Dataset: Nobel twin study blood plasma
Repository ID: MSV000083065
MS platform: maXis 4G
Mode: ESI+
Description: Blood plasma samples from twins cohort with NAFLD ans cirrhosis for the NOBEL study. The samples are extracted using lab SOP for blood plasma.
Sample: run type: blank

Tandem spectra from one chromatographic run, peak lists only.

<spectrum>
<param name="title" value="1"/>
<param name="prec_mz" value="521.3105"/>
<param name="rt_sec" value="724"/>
<peak_mz>147.0650 182.0648 214.8882 215.0545 225.0472 231.0238 245.1407 299.0556 366.1833 370.7314 399.3290 426.7781 462.3160 521.3094</peak_mz>
<height>8 7 9 7 11 8 6 7 7 11 7 6 7 100</height>
</spectrum>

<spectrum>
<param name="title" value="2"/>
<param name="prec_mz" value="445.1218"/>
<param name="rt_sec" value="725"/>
<peak_mz>86.0939 149.0459 167.0557 184.0745 223.0632 224.0663 225.0432 227.0208 359.0303 360.0265 361.0242 429.0942 430.0909 443.2274</peak_mz>
<height>26 73 48 59 74 23 99 34 100 61 26 76 58 31</height>
</spectrum>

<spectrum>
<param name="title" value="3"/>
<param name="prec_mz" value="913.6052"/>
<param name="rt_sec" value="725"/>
<peak_mz>104.1049 115.9682 184.0742 265.9759 266.9972 283.9991 284.9973 301.0634 305.9822 630.6169 631.6216 657.3714 910.5522 911.5653</peak_mz>
<height>26 19 18 23 58 100 19 18 31 33 42 19 40 32</height>
</spectrum>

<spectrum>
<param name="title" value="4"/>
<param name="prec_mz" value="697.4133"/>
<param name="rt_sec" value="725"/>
<peak_mz>145.0297 184.0745 223.0731 258.7939 262.8331 265.0157 309.2147 344.0961 344.1519 359.0345 371.1021 435.3068 694.6138 697.4156</peak_mz>
<height>7 10 22 7 7 8 12 7 9 11 12 7 8 100</height>
</spectrum>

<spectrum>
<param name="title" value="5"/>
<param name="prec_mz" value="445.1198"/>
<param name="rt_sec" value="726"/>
<peak_mz>167.0541 184.0740 207.0348 223.0632 225.0438 226.0435 359.0339 361.0276 422.2993 429.0885 430.0841 431.0943 431.3024 432.3040</peak_mz>
<height>15 25 17 52 42 16 100 16 16 76 19 16 22 16</height>
</spectrum>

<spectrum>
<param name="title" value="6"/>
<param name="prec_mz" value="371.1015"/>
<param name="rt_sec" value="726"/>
<peak_mz>92.0591 95.0184 162.9062 184.0723 223.0715 255.1325 259.0172 283.0375 284.8114 285.0121 286.0107 355.0716 356.0739 371.1019</peak_mz>
<height>12 9 12 13 10 10 12 10 12 58 10 100 19 18</height>
</spectrum>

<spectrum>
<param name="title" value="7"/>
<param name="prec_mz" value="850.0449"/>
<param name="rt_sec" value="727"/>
<peak_mz>175.9918 184.0756 285.0104 299.0672 355.0738 359.0282 372.1101 445.1199 572.2655 655.9641 675.9816 808.0029 809.0021 850.0426</peak_mz>
<height>9 65 7 11 17 12 12 12 8 9 8 100 14 23</height>
</spectrum>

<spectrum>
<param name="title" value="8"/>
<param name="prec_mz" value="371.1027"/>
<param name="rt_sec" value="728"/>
<peak_mz>125.1388 193.1579 209.0693 225.0456 262.0229 267.0032 285.0101 286.0148 299.0606 355.0727 356.0685 357.0528 358.0679 369.2681</peak_mz>
<height>17 13 20 28 14 17 27 21 23 100 40 17 18 16</height>
</spectrum>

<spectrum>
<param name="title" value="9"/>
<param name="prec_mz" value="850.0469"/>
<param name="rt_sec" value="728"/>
<peak_mz>184.0735 229.0706 232.9276 246.9178 250.9133 297.9306 299.0609 339.9398 355.0648 357.9557 433.3653 807.9982 809.0031 850.0588</peak_mz>
<height>100 8 10 8 9 12 11 11 20 10 8 86 31 8</height>
</spectrum>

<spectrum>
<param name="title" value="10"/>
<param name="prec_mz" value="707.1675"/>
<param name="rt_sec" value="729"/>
<peak_mz>223.0674 223.9351 252.9648 268.0072 287.0160 297.0775 355.0697 356.0788 359.0263 361.0286 373.1099 579.9775 705.4891 707.1676</peak_mz>
<height>5 3 2 3 3 5 6 3 3 4 2 3 4 100</height>
</spectrum>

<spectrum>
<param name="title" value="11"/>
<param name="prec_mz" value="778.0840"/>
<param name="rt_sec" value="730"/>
<peak_mz>124.9981 184.0733 223.0661 225.0444 281.0487 285.0105 299.0647 355.0769 371.1035 430.0882 446.1183 469.9611 693.9901 736.0402</peak_mz>
<height>13 100 24 25 18 25 17 19 34 13 15 13 92 50</height>
</spectrum>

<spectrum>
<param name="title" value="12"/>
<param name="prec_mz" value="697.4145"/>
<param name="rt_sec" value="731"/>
<peak_mz>138.0555 225.0447 265.0253 268.9776 285.0128 299.0599 309.0965 341.0191 355.0633 371.0995 463.2027 693.6077 694.5511 697.4090</peak_mz>
<height>6 14 8 6 13 16 7 10 6 9 6 6 6 100</height>
</spectrum>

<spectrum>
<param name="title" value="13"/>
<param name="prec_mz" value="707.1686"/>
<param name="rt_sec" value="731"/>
<peak_mz>223.0607 285.0190 299.0624 355.0735 356.0730 357.0685 358.0688 373.0970 382.7718 431.0877 664.0732 704.2120 705.4817 707.1686</peak_mz>
<height>2 3 2 2 2 4 3 5 1 2 3 1 2 100</height>
</spectrum>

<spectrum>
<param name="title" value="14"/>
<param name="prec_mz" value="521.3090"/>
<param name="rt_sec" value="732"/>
<peak_mz>121.0162 169.9856 191.0008 221.1119 223.0674 225.0414 256.9561 284.0482 299.0652 301.0638 344.9726 415.0362 519.4171 521.3123</peak_mz>
<height>7 8 11 8 10 16 9 8 41 10 9 11 9 100</height>
</spectrum>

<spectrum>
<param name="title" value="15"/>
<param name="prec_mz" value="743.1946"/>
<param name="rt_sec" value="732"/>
<peak_mz>167.0548 184.0720 281.0526 282.0466 285.0150 299.0610 300.0611 355.0644 359.0232 360.0258 361.0233 429.0884 503.1120 741.4411</peak_mz>
<height>22 38 48 35 35 73 45 29 27 21 22 29 25 100</height>
</spectrum>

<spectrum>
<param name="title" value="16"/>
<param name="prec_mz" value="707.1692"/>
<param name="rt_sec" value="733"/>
<peak_mz>190.9992 209.0295 223.0634 226.0414 299.0667 300.0595 355.0737 372.1081 373.0959 374.1028 431.0855 447.1296 579.9874 707.1709</peak_mz>
<height>2 3 2 3 2 2 3 3 3 2 3 4 2 100</height>
</spectrum>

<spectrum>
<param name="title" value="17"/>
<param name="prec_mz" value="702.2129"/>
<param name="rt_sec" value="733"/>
<peak_mz>223.0650 225.0414 285.0093 299.0625 355.0720 356.0718 357.0716 359.0270 371.1069 429.0872 445.1216 446.1223 698.4229 699.4305</peak_mz>
<height>74 37 49 95 78 33 29 36 64 29 100 29 42 33</height>
</spectrum>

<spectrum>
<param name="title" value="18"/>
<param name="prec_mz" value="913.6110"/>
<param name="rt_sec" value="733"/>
<peak_mz>135.1161 140.8434 242.9315 264.2689 265.9851 266.9882 267.9970 284.0003 284.9988 299.0581 305.9801 613.6102 895.6063 909.5790</peak_mz>
<height>19 15 17 17 35 15 27 100 22 19 34 26 22 23</height>
</spectrum>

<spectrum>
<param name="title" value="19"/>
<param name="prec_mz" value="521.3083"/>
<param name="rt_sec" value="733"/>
<peak_mz>137.0129 170.0559 186.0891 218.8673 225.0415 227.0265 270.3205 299.0592 301.0637 344.9852 435.7994 455.7233 506.1211 521.3063</peak_mz>
<height>8 7 7 6 23 7 6 22 9 11 6 9 8 100</height>
</spectrum>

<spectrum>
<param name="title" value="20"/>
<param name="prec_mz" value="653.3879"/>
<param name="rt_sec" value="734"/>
<peak_mz>137.0128 148.0703 153.0482 190.8976 219.9786 239.0922 248.8304 324.9817 355.0600 359.0416 435.7489 444.8521 503.2159 653.3871</peak_mz>
<height>13 6 5 9 6 8 6 5 6 5 6 5 7 100</height>
</spectrum>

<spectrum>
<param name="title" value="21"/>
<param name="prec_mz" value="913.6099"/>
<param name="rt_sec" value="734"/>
<peak_mz>184.0740 229.9203 265.9874 266.9933 268.0017 283.9984 284.9980 305.9785 612.6044 631.6168 895.6032 909.5765 910.5746 911.5652</peak_mz>
<height>22 13 13 23 22 100 11 55 26 12 15 18 19 13</height>
</spectrum>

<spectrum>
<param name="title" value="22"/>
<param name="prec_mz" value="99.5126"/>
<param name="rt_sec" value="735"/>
<peak_mz>75.9361 78.9984 83.9987 88.0047 89.0011 97.0106 97.1008 98.0073</peak_mz>
<height>3 12 8 70 6 100 5 24</height>
</spectrum>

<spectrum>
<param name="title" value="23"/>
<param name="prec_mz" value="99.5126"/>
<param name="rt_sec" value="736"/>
<peak_mz>78.9969 88.0047 89.0026 97.0098 97.9934 98.0094</peak_mz>
<height>12 59 4 100 4 18</height>
</spectrum>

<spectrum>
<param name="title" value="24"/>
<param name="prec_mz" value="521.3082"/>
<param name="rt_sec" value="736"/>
<peak_mz>123.1199 137.9971 167.0581 218.0677 225.0519 231.0100 258.8480 275.0649 296.1217 299.0660 459.3586 461.3373 485.3987 521.3058</peak_mz>
<height>7 7 6 8 18 8 7 10 7 27 7 7 7 100</height>
</spectrum>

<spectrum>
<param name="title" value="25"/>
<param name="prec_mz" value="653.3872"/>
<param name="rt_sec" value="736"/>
<peak_mz>138.0132 165.0989 195.0984 260.0923 267.1255 316.1531 341.2296 343.1772 359.0257 429.0989 431.0907 484.1319 621.5064 653.3879</peak_mz>
<height>4 4 4 3 5 4 4 4 5 6 4 4 3 100</height>
</spectrum>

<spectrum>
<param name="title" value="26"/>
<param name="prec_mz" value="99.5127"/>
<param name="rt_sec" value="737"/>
<peak_mz>76.9341 78.9969 83.0875 83.9981 88.0038 97.0100 98.0073</peak_mz>
<height>6 7 7 9 29 100 17</height>
</spectrum>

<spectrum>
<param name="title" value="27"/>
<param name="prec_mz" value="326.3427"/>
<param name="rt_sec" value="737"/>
<peak_mz>137.0540 215.9002 232.8623 235.8939 243.8864 245.8796 251.8868 251.9125 261.8960 279.9089 281.8995 284.9153 306.1861 326.3415</peak_mz>
<height>3 5 4 3 3 3 3 4 13 12 7 3 3 100</height>
</spectrum>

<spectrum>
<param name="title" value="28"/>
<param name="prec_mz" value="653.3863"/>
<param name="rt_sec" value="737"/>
<peak_mz>200.0573 223.0715 228.1001 248.9997 265.0929 266.9962 315.1379 359.0260 393.6662 429.0933 581.2781 588.5246 650.6475 653.3860</peak_mz>
<height>6 6 6 5 7 9 6 6 6 8 6 6 6 100</height>
</spectrum>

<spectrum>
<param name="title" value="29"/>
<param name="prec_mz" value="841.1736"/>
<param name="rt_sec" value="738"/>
<peak_mz>124.9995 150.0446 184.0740 185.0766 225.0424 299.0577 345.8154 355.0681 359.0338 431.1085 432.0762 489.2979 839.1804 841.1721</peak_mz>
<height>15 6 100 7 11 12 7 13 8 7 7 8 51 63</height>
</spectrum>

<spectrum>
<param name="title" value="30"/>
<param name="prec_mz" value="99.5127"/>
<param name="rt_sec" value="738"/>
<peak_mz>88.0032 89.0026 97.0103 98.0037</peak_mz>
<height>68 27 100 13</height>
</spectrum>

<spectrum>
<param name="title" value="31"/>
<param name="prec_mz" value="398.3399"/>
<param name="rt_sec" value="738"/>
<peak_mz>80.0264 111.1173 115.9604 125.1354 184.0726 190.9000 232.1777 262.2526 264.2608 342.7740 352.1765 353.8360 379.3117 381.3153</peak_mz>
<height>19 16 23 16 100 17 21 26 16 14 14 17 24 18</height>
</spectrum>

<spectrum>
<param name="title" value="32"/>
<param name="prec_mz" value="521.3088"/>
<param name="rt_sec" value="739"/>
<peak_mz>109.1055 179.1878 183.0538 193.0171 223.0635 237.1076 281.0572 299.0618 300.0647 301.0706 344.9790 519.3719 519.4537 521.3101</peak_mz>
<height>9 9 8 13 49 11 32 54 17 19 9 11 16 100</height>
</spectrum>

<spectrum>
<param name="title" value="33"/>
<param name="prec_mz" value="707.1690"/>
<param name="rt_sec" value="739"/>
<peak_mz>223.0636 225.0435 355.0674 356.0710 357.0688 359.0273 371.1094 372.1096 373.1077 431.0921 432.0883 446.1177 447.1208 707.1702</peak_mz>
<height>2 2 2 2 3 2 3 1 3 2 1 1 2 100</height>
</spectrum>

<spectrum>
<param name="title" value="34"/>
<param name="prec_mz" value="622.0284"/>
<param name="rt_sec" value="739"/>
<peak_mz>245.9376 247.9333 289.9379 329.9616 351.9533 393.9729 413.9778 415.9761 455.9786 457.9789 477.9897 540.0040 558.0150 622.0295</peak_mz>
<height>5 4 4 5 3 4 4 3 3 3 6 11 7 100</height>
</spectrum>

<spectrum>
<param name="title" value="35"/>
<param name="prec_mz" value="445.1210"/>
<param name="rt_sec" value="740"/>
<peak_mz>91.0578 147.0657 149.0443 167.0559 223.0634 225.0444 299.0681 341.0166 359.0287 360.0322 361.0315 429.0928 430.0908 445.1239</peak_mz>
<height>17 11 31 31 23 35 8 9 100 39 20 72 18 8</height>
</spectrum>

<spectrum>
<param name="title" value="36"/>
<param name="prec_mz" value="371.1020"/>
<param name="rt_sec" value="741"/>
<peak_mz>91.0576 167.0549 223.0663 260.0259 261.0252 266.9988 268.9741 281.0502 285.0096 286.0132 299.0632 355.0725 356.0715 357.0719</peak_mz>
<height>14 14 17 13 27 30 15 14 96 16 28 100 23 17</height>
</spectrum>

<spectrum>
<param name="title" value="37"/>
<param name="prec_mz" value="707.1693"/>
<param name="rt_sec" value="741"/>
<peak_mz>223.0640 225.0461 226.0434 285.0123 299.0644 301.0609 355.0669 356.0703 357.0657 371.1020 372.1015 373.0983 447.1184 707.1689</peak_mz>
<height>2 1 1 1 2 1 1 1 2 2 2 2 3 100</height>
</spectrum>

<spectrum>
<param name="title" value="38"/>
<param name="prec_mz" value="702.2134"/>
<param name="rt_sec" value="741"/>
<peak_mz>223.0636 225.0433 281.0524 285.0113 299.0623 355.0707 356.0705 359.0304 371.1028 372.1003 429.0904 430.0917 445.1216 446.1242</peak_mz>
<height>69 45 25 41 58 75 26 31 100 32 40 23 49 23</height>
</spectrum>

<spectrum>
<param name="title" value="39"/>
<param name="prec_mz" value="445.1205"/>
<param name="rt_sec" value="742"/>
<peak_mz>147.0659 149.0435 167.0559 184.0731 207.0310 223.0624 225.0437 226.0420 359.0309 360.0311 361.0264 429.0951 430.0913 431.0899</peak_mz>
<height>14 25 31 19 16 24 46 13 100 33 41 56 22 13</height>
</spectrum>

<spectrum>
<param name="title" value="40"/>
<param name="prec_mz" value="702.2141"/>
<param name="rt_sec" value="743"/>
<peak_mz>223.0641 225.0432 285.0115 297.0866 299.0627 355.0688 356.0705 359.0271 371.1033 372.1028 373.1015 429.0908 430.0872 445.1222</peak_mz>
<height>49 22 42 24 41 65 27 33 100 26 30 26 22 47</height>
</spectrum>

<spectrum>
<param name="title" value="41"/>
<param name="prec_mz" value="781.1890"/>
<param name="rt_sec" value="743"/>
<peak_mz>125.0012 167.0577 184.0744 223.0546 224.0680 285.0107 299.0597 357.0681 371.1021 372.1068 429.0888 693.9954 736.0339 781.1876</peak_mz>
<height>7 5 100 4 4 4 4 5 4 7 4 14 5 71</height>
</spectrum>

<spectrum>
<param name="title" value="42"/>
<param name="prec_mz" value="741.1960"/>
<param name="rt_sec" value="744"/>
<peak_mz>149.0440 167.0570 184.0748 225.0430 239.0932 281.0488 282.0577 299.0632 300.0622 301.0632 355.0693 359.0245 429.0945 503.1080</peak_mz>
<height>21 37 26 26 27 38 17 100 34 20 27 32 24 22</height>
</spectrum>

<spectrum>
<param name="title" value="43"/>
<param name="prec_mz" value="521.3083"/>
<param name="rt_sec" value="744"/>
<peak_mz>97.1003 149.0431 154.0025 172.0116 202.9980 207.0345 223.0632 225.0414 281.0548 282.0479 299.0710 301.0486 472.7440 521.3098</peak_mz>
<height>10 10 7 8 6 7 28 12 8 6 13 8 6 100</height>
</spectrum>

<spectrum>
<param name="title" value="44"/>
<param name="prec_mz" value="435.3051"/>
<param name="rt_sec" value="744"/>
<peak_mz>179.0023 180.9863 181.9765 184.0747 185.0763 194.9963 197.0115 213.0070 265.2679 287.1594 406.2900 433.2631 433.2998 435.3096</peak_mz>
<height>60 22 16 100 43 28 23 22 23 18 16 37 84 69</height>
</spectrum>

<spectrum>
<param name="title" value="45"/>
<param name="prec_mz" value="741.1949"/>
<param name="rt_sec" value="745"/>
<peak_mz>149.0462 167.0565 225.0423 239.0964 281.0494 299.0629 300.0628 355.0760 359.0292 429.0907 430.0874 431.0892 503.1148 504.1044</peak_mz>
<height>33 17 32 28 35 100 37 33 48 41 23 20 26 21</height>
</spectrum>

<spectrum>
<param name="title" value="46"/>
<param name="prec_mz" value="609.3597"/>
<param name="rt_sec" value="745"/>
<peak_mz>99.0443 179.0681 183.0129 184.8895 199.0562 205.1570 287.6999 341.9091 373.1008 588.5485 593.3360 595.3536 605.5422 609.3599</peak_mz>
<height>5 4 3 4 3 3 4 5 3 3 3 4 4 100</height>
</spectrum>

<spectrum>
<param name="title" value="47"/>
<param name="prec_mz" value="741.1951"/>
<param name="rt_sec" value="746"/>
<peak_mz>149.0432 167.0558 281.0518 285.0142 299.0621 300.0536 355.0731 359.0300 415.0371 417.0350 429.0887 430.0891 503.1095 504.1103</peak_mz>
<height>23 58 40 22 100 22 38 39 20 21 31 31 39 24</height>
</spectrum>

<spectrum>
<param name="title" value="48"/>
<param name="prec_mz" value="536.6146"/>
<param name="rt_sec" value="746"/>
<peak_mz>126.0628 225.0398 268.0333 268.9586 281.2974 282.2805 284.3322 286.0494 299.3082 318.7993 371.0937 483.2531 533.4750 536.6148</peak_mz>
<height>4 4 3 3 4 21 5 4 4 3 7 3 3 100</height>
</spectrum>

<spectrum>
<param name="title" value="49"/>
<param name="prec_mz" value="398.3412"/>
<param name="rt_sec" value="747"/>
<peak_mz>81.0334 101.0602 108.0756 115.9654 127.1422 184.0720 260.9106 262.2554 265.2736 282.2805 350.8958 353.8414 359.3475 379.3219</peak_mz>
<height>17 21 14 18 16 100 14 15 16 14 14 20 16 14</height>
</spectrum>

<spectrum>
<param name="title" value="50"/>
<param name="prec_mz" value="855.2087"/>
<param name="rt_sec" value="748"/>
<peak_mz>184.0739 283.0221 299.0647 355.0679 356.0740 357.0620 359.0230 371.1007 373.1032 430.0927 505.0881 697.4290 809.0126 855.2131</peak_mz>
<height>60 16 18 15 21 14 14 16 20 19 17 20 21 100</height>
</spectrum>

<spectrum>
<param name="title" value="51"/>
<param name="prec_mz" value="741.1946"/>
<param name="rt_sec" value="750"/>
<peak_mz>149.0465 167.0547 225.0419 239.0970 267.0018 281.0520 285.0086 299.0622 300.0590 355.0720 359.0300 429.0919 503.1079 504.1155</peak_mz>
<height>12 27 12 15 12 25 12 100 26 23 35 20 13 21</height>
</spectrum>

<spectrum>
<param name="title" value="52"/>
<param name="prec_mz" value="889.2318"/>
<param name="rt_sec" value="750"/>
<peak_mz>149.0454 167.0569 221.0861 225.0453 239.0966 268.9783 283.9991 285.0076 299.0598 300.0677 355.0694 359.0294 360.0280 429.0910</peak_mz>
<height>50 32 32 47 64 26 41 37 78 28 83 69 33 100</height>
</spectrum>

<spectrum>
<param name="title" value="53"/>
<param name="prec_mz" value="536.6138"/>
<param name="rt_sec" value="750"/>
<peak_mz>97.0641 282.2824 283.2824 299.0641 299.3056 300.0713 339.2141 341.1670 371.0922 481.5312 489.7979 533.2573 534.5995 536.6139</peak_mz>
<height>3 13 7 6 4 5 4 3 4 3 4 3 4 100</height>
</spectrum>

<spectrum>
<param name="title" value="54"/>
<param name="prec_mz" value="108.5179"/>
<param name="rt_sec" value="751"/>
<peak_mz>88.0040 97.0103 106.0159</peak_mz>
<height>88 100 58</height>
</spectrum>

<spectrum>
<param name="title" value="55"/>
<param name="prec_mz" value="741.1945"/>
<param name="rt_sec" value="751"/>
<peak_mz>149.0446 167.0577 225.0429 239.0941 281.0506 299.0613 300.0617 355.0709 359.0301 360.0273 415.0386 429.0926 503.1050 505.1071</peak_mz>
<height>15 31 14 25 15 100 25 19 36 17 13 35 20 18</height>
</spectrum>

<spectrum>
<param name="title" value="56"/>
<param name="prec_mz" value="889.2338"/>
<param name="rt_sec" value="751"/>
<peak_mz>167.0556 221.0867 225.0410 226.0398 239.0948 267.0000 283.9969 285.0083 299.0624 355.0702 356.0700 357.0708 359.0283 429.0911</peak_mz>
<height>30 26 29 26 72 38 48 56 25 100 26 26 36 63</height>
</spectrum>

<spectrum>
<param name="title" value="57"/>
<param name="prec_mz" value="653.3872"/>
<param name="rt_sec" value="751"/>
<peak_mz>100.0456 149.0447 170.0959 190.9134 209.1137 243.0730 291.8676 331.1506 345.1833 347.2174 415.3155 428.3009 561.5342 653.3903</peak_mz>
<height>4 5 4 4 5 3 5 3 3 3 4 4 5 100</height>
</spectrum>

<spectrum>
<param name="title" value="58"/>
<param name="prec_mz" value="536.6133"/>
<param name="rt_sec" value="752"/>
<peak_mz>214.9845 225.0414 281.2957 282.2821 283.0369 285.3395 299.3053 300.0732 349.0820 428.7522 477.3962 481.2639 534.6046 536.6145</peak_mz>
<height>4 5 5 25 7 6 7 4 5 5 5 4 5 100</height>
</spectrum>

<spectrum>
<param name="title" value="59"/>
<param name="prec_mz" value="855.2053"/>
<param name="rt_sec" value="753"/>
<peak_mz>184.0746 223.0668 225.0421 228.9125 299.0612 300.0622 356.0728 371.1003 372.1004 445.1237 447.1240 808.9966 852.6791 855.2038</peak_mz>
<height>36 8 6 7 16 10 7 7 13 7 6 10 6 100</height>
</spectrum>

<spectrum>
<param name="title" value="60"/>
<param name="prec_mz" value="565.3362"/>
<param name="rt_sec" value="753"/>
<peak_mz>121.9542 190.1733 193.1971 269.0553 275.0647 281.2980 282.2828 283.2765 310.3164 311.3090 410.1827 451.2511 487.4558 565.3361</peak_mz>
<height>4 6 4 4 5 7 18 5 21 4 5 4 4 100</height>
</spectrum>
